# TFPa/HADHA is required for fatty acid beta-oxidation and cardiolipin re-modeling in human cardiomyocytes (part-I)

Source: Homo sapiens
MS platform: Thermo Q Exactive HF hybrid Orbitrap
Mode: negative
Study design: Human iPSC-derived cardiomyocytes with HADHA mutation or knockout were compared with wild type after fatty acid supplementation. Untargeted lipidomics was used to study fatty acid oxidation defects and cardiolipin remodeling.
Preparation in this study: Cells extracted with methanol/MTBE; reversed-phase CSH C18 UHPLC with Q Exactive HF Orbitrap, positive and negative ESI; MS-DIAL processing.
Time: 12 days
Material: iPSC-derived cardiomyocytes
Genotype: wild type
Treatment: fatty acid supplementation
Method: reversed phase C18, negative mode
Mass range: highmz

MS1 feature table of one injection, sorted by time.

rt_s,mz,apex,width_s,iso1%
278,1773.395,1.3e4,3,-
278,1426.611,7.1e4,3,30
278,1878.416,4.6e4,4,143
278,1913.909,2.4e4,4,-
278,1920.921,1.7e4,4,-
278,1499.627,1.6e4,4,-
278,1240.762,1.5e4,5,-
279,1893.403,1.8e4,4,-
279,1867.902,2.8e4,4,-
279,1890.415,2.8e4,4,-
279,1623.127,2.6e4,1,-
279,1505.121,8.4e4,4,48
279,1449.097,5.7e4,5,-
279,1585.116,3.9e4,5,87
279,1919.916,2.1e4,3,-
279,1475.111,1.8e4,2,-
279,1921.910,1.7e4,5,-
279,1451.618,1.7e4,2,-
279,1900.898,1.7e4,2,-
279,1690.126,1.5e4,5,100
279,1239.758,1.4e4,6,-
279,1915.397,1.4e4,5,-
279,1644.122,5.7e4,6,-
279,1609.121,3.2e4,4,56
279,1569.149,2.2e4,1,-
279,1921.409,2.1e4,4,-
279,1740.126,1.9e4,2,105
279,1888.403,1.8e4,2,-
279,1908.402,1.8e4,4,98
279,1754.142,1.8e4,2,116
279,1297.829,1.8e4,3,-
279,1901.383,1.4e4,1,-
279,1295.821,6.2e4,3,-
279,1658.120,4.0e4,2,109
279,1495.085,2.7e4,3,-
279,1269.806,2.7e4,3,-
279,1646.124,1.9e4,4,-
279,1909.897,1.9e4,2,-
279,1605.115,1.3e4,1,-
280,1510.089,1.9e4,5,-
280,1632.117,1.4e4,1,-
280,1661.125,1.8e4,3,-
280,1567.141,2.2e4,6,-
280,1545.142,1.7e4,1,-
280,1553.134,1.5e4,2,-
280,1688.110,1.3e4,2,88
280,1497.104,6.0e4,2,95
280,1535.072,5.1e4,2,100
280,1776.138,4.4e4,3,99
280,1296.824,4.3e4,3,-
280,1612.116,2.9e4,2,-
280,1677.112,2.9e4,4,-
280,1485.061,2.7e4,3,47
280,1362.081,2.6e4,2,75
280,1669.128,2.3e4,2,89
280,1469.061,1.9e4,1,-
280,1683.119,1.9e4,2,97
280,1798.119,1.8e4,2,103
280,1496.081,1.7e4,3,-
280,1270.811,1.7e4,3,-
280,1461.626,1.5e4,1,-
280,1663.110,1.5e4,2,61
280,1561.095,8.8e4,3,102
280,1331.807,2.7e4,3,-
280,1749.110,2.2e4,2,-
280,1722.086,2.2e4,3,-
280,1423.067,2.1e4,2,87
280,1604.111,1.7e4,3,-
280,1693.138,1.6e4,1,128
281,1770.089,1.5e4,1,63
281,1638.094,1.3e4,3,-
281,1275.797,8.9e4,3,69
281,1723.099,6.6e4,2,97
281,1613.099,2.4e4,4,-
281,1573.069,2.0e4,1,-
281,1605.071,2.0e4,4,-
281,1582.069,2.0e4,3,-
281,1721.075,1.9e4,2,-
281,1705.112,1.3e4,2,64
281,1558.063,3.3e4,2,112
281,1745.081,2.8e4,2,110
281,1578.097,2.6e4,1,45
281,1668.028,2.5e4,2,-
281,1611.080,2.0e4,2,-
281,1596.032,2.0e4,1,116
281,1685.125,1.7e4,3,70
281,1574.057,4.6e4,2,87
281,1608.083,3.9e4,1,91
281,1332.810,1.7e4,3,55
281,1600.085,8.1e4,2,94
281,1598.060,3.8e4,3,94
281,1583.076,2.0e4,2,150
281,1273.790,1.7e4,4,-
281,1655.068,1.6e4,2,86
281,1707.111,1.4e4,2,74
281,1678.115,1.3e4,3,-
281,1625.083,7.8e4,3,-
281,1629.109,6.7e4,2,-
281,1569.086,5.6e4,2,-
281,1696.063,5.1e4,2,74
281,1646.045,4.9e4,3,-
281,1630.084,2.9e4,3,89
281,1606.071,2.8e4,4,67
281,1493.054,2.5e4,1,60
281,1669.029,2.4e4,2,-
281,1534.039,1.9e4,2,-
281,1678.080,1.3e4,1,-
282,1557.038,1.7e4,2,-
282,1593.093,8.0e4,2,-
282,1694.050,7.9e4,4,86
282,1664.067,2.7e4,3,92
282,1686.017,2.6e4,5,100
282,1719.054,2.1e4,6,64
282,1710.015,1.9e4,5,89
282,1640.095,7.6e4,3,99
282,1568.083,7.2e4,2,-
282,1647.056,4.9e4,4,-
282,1614.074,3.3e4,4,97
282,1603.100,3.0e4,3,-
282,1500.061,2.8e4,2,64
282,1466.043,2.3e4,3,-
282,1330.626,2.0e4,1,80
282,1580.057,1.8e4,3,111
282,1557.020,1.7e4,4,-
282,1509.016,1.6e4,3,72
282,1450.042,1.5e4,2,75
282,1612.086,1.4e4,3,-
282,1616.080,7.4e4,4,91
282,1270.761,5.2e4,3,121
282,1254.767,5.1e4,1,78
282,1492.058,4.1e4,2,-
282,1488.019,2.4e4,3,-
282,1523.062,2.3e4,3,90
282,1532.098,2.0e4,3,92
282,1666.100,1.8e4,6,81
282,1444.054,1.8e4,1,97
282,1496.051,1.7e4,3,-
282,1318.789,1.5e4,2,80
282,1570.099,5.8e4,3,68
282,1474.070,2.6e4,2,56
282,1550.087,2.6e4,4,-
283,1228.752,6.6e4,2,78
283,1263.743,5.3e4,2,-
283,1529.116,3.3e4,2,59
283,1608.044,2.6e4,3,-
283,1599.029,1.7e4,2,-
283,1449.043,1.6e4,2,-
283,1547.116,4.0e4,3,66
283,1306.580,1.4e4,2,93
283,1227.749,7.9e4,2,-
283,1528.108,4.3e4,3,-
283,1426.028,4.0e4,3,94
283,1453.100,3.1e4,4,85
283,1609.045,2.5e4,3,-
283,1527.106,1.9e4,2,-
283,1264.746,1.8e4,2,-
283,1590.581,1.7e4,2,-
283,1867.865,1.6e4,2,-
283,1231.752,1.5e4,3,-
283,1740.192,1.3e4,2,-
283,1902.856,1.3e4,2,140
283,1501.605,1.3e4,2,-
283,1446.031,5.0e4,3,91
283,1479.117,4.9e4,2,106
283,1572.125,4.7e4,3,71
283,1913.297,4.4e4,2,116
283,1905.349,3.6e4,2,65
283,1487.123,3.3e4,2,135
283,1373.915,2.7e4,2,134
283,1939.314,2.7e4,2,120
283,1496.129,2.6e4,2,36
283,1549.085,2.3e4,4,-
283,1917.855,2.1e4,2,67
283,1892.836,2.1e4,2,116
283,1981.332,1.8e4,2,98
283,1918.356,1.8e4,2,60
283,1504.085,1.8e4,2,95
283,1315.788,1.6e4,5,-
283,1941.854,1.6e4,3,81
283,1513.612,1.5e4,3,-
283,1399.435,1.5e4,2,-
283,1878.870,1.5e4,2,82
283,1632.044,1.5e4,2,81
283,1879.375,1.4e4,2,99
283,1966.830,1.4e4,2,101
283,1993.337,1.3e4,3,-
283,1339.427,1.3e4,2,-
284,1436.060,4.8e4,2,96
284,1551.082,3.5e4,3,118
284,1563.595,2.8e4,2,-
284,1538.564,2.2e4,2,147
284,1579.091,1.8e4,2,-
284,1936.351,1.7e4,3,-
284,1478.073,1.6e4,2,-
284,1638.044,1.4e4,1,-
284,1970.327,1.4e4,2,-
284,1891.350,1.4e4,3,153
284,1938.358,1.3e4,3,-
284,1740.692,1.3e4,2,-
284,1475.112,4.4e4,2,110
284,1514.030,4.0e4,3,-
284,1516.051,2.9e4,2,63
284,1511.089,2.5e4,3,-
284,1840.876,2.3e4,2,71
284,1385.435,1.7e4,2,100
284,1739.203,1.7e4,2,-
284,1490.167,1.6e4,2,104
284,1815.852,1.5e4,2,117
284,1982.836,1.4e4,2,-
284,1893.331,2.1e4,2,91
284,1942.333,1.7e4,2,104
284,1486.619,1.6e4,2,-
284,1816.351,1.4e4,2,119
284,1488.613,3.4e4,2,32
284,1646.115,2.6e4,2,-
284,1691.027,2.4e4,5,-
284,1463.588,2.3e4,2,99
284,1891.844,2.2e4,2,-
284,1943.851,1.7e4,2,120
284,1628.560,1.6e4,2,-
284,1699.057,1.4e4,2,-
284,1530.107,1.4e4,1,75
284,1956.358,1.4e4,2,-
284,1692.038,7.7e4,4,89
284,1587.112,5.8e4,3,112
284,1488.123,4.5e4,2,-
284,1469.112,4.3e4,3,-
284,1223.762,4.2e4,3,89
284,1904.849,3.4e4,2,89
284,1564.588,3.4e4,2,51
284,1474.098,2.9e4,2,129
284,1463.089,2.8e4,2,-
284,1550.588,2.7e4,2,-
284,1415.827,2.1e4,2,85
284,1915.868,1.7e4,2,136
284,1980.338,1.7e4,2,-
284,1992.840,1.6e4,2,78
284,1621.039,1.6e4,2,-
284,1981.835,1.5e4,3,-
284,1937.357,1.5e4,3,-
284,1418.022,1.4e4,2,-
284,1316.791,1.4e4,4,-
284,1637.079,1.4e4,2,-
284,1714.024,1.3e4,3,-
284,1577.096,1.9e4,2,-
284,1489.024,1.9e4,2,-
284,1515.032,2.1e4,2,-
284,1449.076,1.5e4,2,129
284,1967.329,1.4e4,3,113
284,1716.040,4.4e4,5,104
284,1610.105,3.5e4,2,97
284,1512.089,1.8e4,2,-
284,1639.104,1.5e4,6,-
284,1535.085,1.3e4,2,-
285,1690.025,2.8e4,5,-
285,1666.023,1.4e4,4,-
285,1667.127,1.8e4,1,-
286,1496.091,3.3e4,2,79
286,1625.093,1.7e4,1,-
287,1341.804,6.2e4,2,80
287,1590.074,5.4e4,3,99
287,1498.065,4.5e4,3,84
287,1525.099,4.3e4,2,64
287,1564.055,3.7e4,3,-
287,1699.076,3.3e4,2,-
287,1492.063,2.5e4,2,66
287,1745.059,2.5e4,2,80
287,1583.040,2.4e4,3,-
287,1770.097,2.1e4,2,138
287,1616.146,2.1e4,2,101
287,1607.087,2.0e4,2,71
287,1629.075,1.5e4,2,-
287,1602.053,1.4e4,2,81
287,1510.012,1.3e4,2,-
287,1723.096,5.4e4,2,93
287,1675.094,3.8e4,2,-
287,1992.348,3.8e4,2,68
287,1576.075,2.9e4,2,-
287,1851.160,2.7e4,2,-
287,1379.993,2.3e4,36,33
287,1731.125,1.5e4,3,-
287,1328.791,1.5e4,2,-
287,1824.137,6.3e4,2,97
287,1494.049,5.4e4,3,90
287,1536.040,2.5e4,2,-
287,1604.120,2.3e4,3,85
287,1850.156,2.3e4,2,-
287,1343.811,2.2e4,2,38
287,1769.096,2.0e4,3,-
287,1527.089,1.6e4,4,-
287,1327.786,1.6e4,2,-
287,1852.163,1.6e4,2,53
287,1783.122,1.5e4,2,103
287,1556.020,1.5e4,3,-
287,1713.126,1.5e4,2,102
288,1508.094,7.3e4,2,89
288,1828.170,5.4e4,2,103
288,1798.121,4.5e4,2,103
288,1991.344,3.5e4,2,-
288,1652.090,3.4e4,2,-
288,1705.095,2.9e4,2,57
288,1700.091,2.7e4,2,-
288,1684.085,2.5e4,3,62
288,1687.106,2.5e4,2,98
288,1679.078,2.5e4,2,-
288,1561.064,2.4e4,1,153
288,1582.038,2.3e4,3,-
288,1487.030,1.8e4,3,-
288,1658.072,5.4e4,2,68
288,1609.062,3.5e4,1,146
288,1534.043,3.4e4,2,-
288,1589.062,1.7e4,2,-
288,1538.038,1.5e4,3,49
288,1740.068,1.5e4,2,-
288,1634.045,1.4e4,2,-
288,1511.007,1.4e4,2,89
288,1726.120,5.2e4,2,-
288,1454.050,4.8e4,2,-
288,1661.101,3.7e4,2,93
288,1631.052,3.4e4,2,107
288,1730.138,3.1e4,2,-
288,1405.028,2.4e4,3,86
288,1635.079,6.9e4,2,103
288,1657.067,4.8e4,2,-
288,1535.048,3.0e4,2,-
288,1653.102,2.7e4,2,-
288,1569.090,8.1e4,3,-
288,1640.108,7.7e4,2,112
288,1548.077,6.8e4,3,90
288,1616.071,5.2e4,2,89
288,1584.045,3.9e4,3,96
288,1577.091,3.3e4,3,61
288,1351.754,3.1e4,2,89
288,1737.122,2.8e4,2,123
288,1521.072,2.6e4,3,-
288,1628.098,2.5e4,3,-
288,1468.016,2.4e4,2,96
288,1537.038,2.3e4,3,-
288,1774.121,2.1e4,4,91
288,1660.087,2.0e4,2,-
288,1681.096,1.9e4,4,113
288,1615.072,1.8e4,2,-
288,1630.071,1.8e4,3,-
288,1763.132,1.7e4,1,111
288,1329.791,1.5e4,3,-
288,1740.118,1.4e4,1,-
288,1455.044,6.8e4,5,-
288,1654.125,5.2e4,3,103
288,1531.075,3.7e4,3,-
288,1269.768,2.6e4,3,-
288,1722.102,1.9e4,2,-
288,1495.144,1.7e4,5,86
288,1451.093,1.6e4,2,-
289,1772.123,2.4e4,2,93
289,1456.047,5.5e4,5,50
289,1628.140,3.7e4,3,33
289,1913.271,2.8e4,2,113
289,1270.768,2.7e4,3,-
289,1766.114,2.0e4,5,118
289,1353.758,1.5e4,3,-
290,1531.142,6.3e4,3,109
290,1676.104,4.7e4,6,111
290,1477.026,3.5e4,4,-
290,1781.128,2.9e4,4,49
290,1939.289,2.6e4,2,125
290,1276.790,4.4e4,2,82
290,1621.883,2.9e4,3,94
290,1666.173,2.3e4,3,89
290,1622.341,1.9e4,3,104
290,1534.154,1.5e4,3,-
290,1933.384,1.4e4,1,-
290,1968.890,2.9e4,3,180
290,1981.399,1.5e4,4,-
290,1621.932,2.5e4,2,80
290,1553.128,2.1e4,2,-
291,1969.894,6.5e4,4,-
291,1622.389,2.9e4,4,92
291,1591.115,2.1e4,3,-
291,1548.173,2.7e4,3,-
291,1579.978,1.6e4,7,-
291,1943.404,2.4e4,3,204
291,1591.622,3.4e4,2,94
291,1985.904,1.4e4,2,-
292,1956.890,6.0e4,3,230
292,1544.153,1.9e4,2,-
292,1931.892,1.8e4,4,-
292,1552.626,1.6e4,2,131
292,1592.092,6.5e4,8,-
292,1970.899,8.8e4,3,-
292,1970.397,7.9e4,4,88
292,1540.142,5.8e4,2,82
292,1543.155,3.7e4,3,-
292,1932.889,3.4e4,3,-
292,1994.904,3.2e4,2,216
292,1526.123,1.8e4,2,93
292,1759.114,1.4e4,1,-
293,1593.091,6.3e4,6,-
293,1932.387,3.0e4,2,-
293,1719.106,1.9e4,5,67
293,1725.109,2.3e4,3,99
